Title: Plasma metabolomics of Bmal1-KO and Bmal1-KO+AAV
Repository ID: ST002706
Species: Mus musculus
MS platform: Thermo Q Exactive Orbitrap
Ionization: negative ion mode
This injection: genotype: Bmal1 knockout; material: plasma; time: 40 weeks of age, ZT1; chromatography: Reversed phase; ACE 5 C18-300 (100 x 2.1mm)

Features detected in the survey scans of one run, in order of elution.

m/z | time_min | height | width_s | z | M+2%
334.125 | 0.75 | 4.2e5 | 1 | - | -
173.104 | 0.75 | 3.9e5 | 2 | - | -
99.008 | 0.75 | 3.5e5 | 1 | - | -
538.574 | 0.75 | 1.9e5 | 2 | - | -
72.992 | 0.75 | 1.8e5 | 2 | - | -
868.349 | 0.75 | 1.4e5 | 1 | - | -
131.046 | 0.75 | 6.8e5 | 2 | - | -
534.580 | 0.75 | 5.5e5 | 3 | - | -
464.641 | 0.75 | 5.0e5 | 3 | - | -
710.452 | 0.75 | 3.8e5 | 1 | - | -
536.577 | 0.75 | 3.7e5 | 3 | - | -
676.506 | 0.75 | 3.7e5 | 1 | - | -
650.496 | 0.75 | 3.2e5 | 1 | - | -
176.009 | 0.75 | 2.9e5 | 1 | - | -
605.543 | 0.75 | 2.4e5 | 1 | - | -
75.008 | 0.75 | 2.2e5 | 2 | - | -
414.669 | 0.75 | 2.0e5 | 3 | - | -
736.460 | 0.75 | 2.0e5 | 3 | - | -
155.059 | 0.75 | 1.9e5 | 1 | - | -
126.011 | 0.75 | 1.8e5 | 2 | - | -
398.695 | 0.76 | 7.9e5 | 2 | - | -
440.679 | 0.76 | 7.9e5 | 2 | - | -
636.519 | 0.76 | 6.7e5 | 2 | - | -
138.875 | 0.76 | 6.6e5 | 3 | - | -
808.398 | 0.76 | 6.5e5 | 2 | - | -
694.478 | 0.76 | 6.0e5 | 1 | - | -
814.390 | 0.76 | 5.9e5 | 2 | - | -
522.599 | 0.76 | 5.7e5 | 1 | - | -
828.367 | 0.76 | 5.7e5 | 3 | - | -
794.422 | 0.76 | 5.5e5 | 1 | - | -
456.653 | 0.76 | 5.5e5 | 3 | - | -
506.626 | 0.76 | 5.5e5 | 2 | - | -
696.475 | 0.76 | 5.4e5 | 1 | - | -
474.624 | 0.76 | 5.0e5 | 3 | - | -
634.522 | 0.76 | 4.8e5 | 2 | - | -
418.663 | 0.76 | 4.6e5 | 3 | - | -
824.371 | 0.76 | 4.5e5 | 1 | - | -
844.342 | 0.76 | 4.0e5 | 2 | - | -
708.457 | 0.76 | 4.0e5 | 1 | - | -
478.618 | 0.76 | 3.8e5 | 3 | - | -
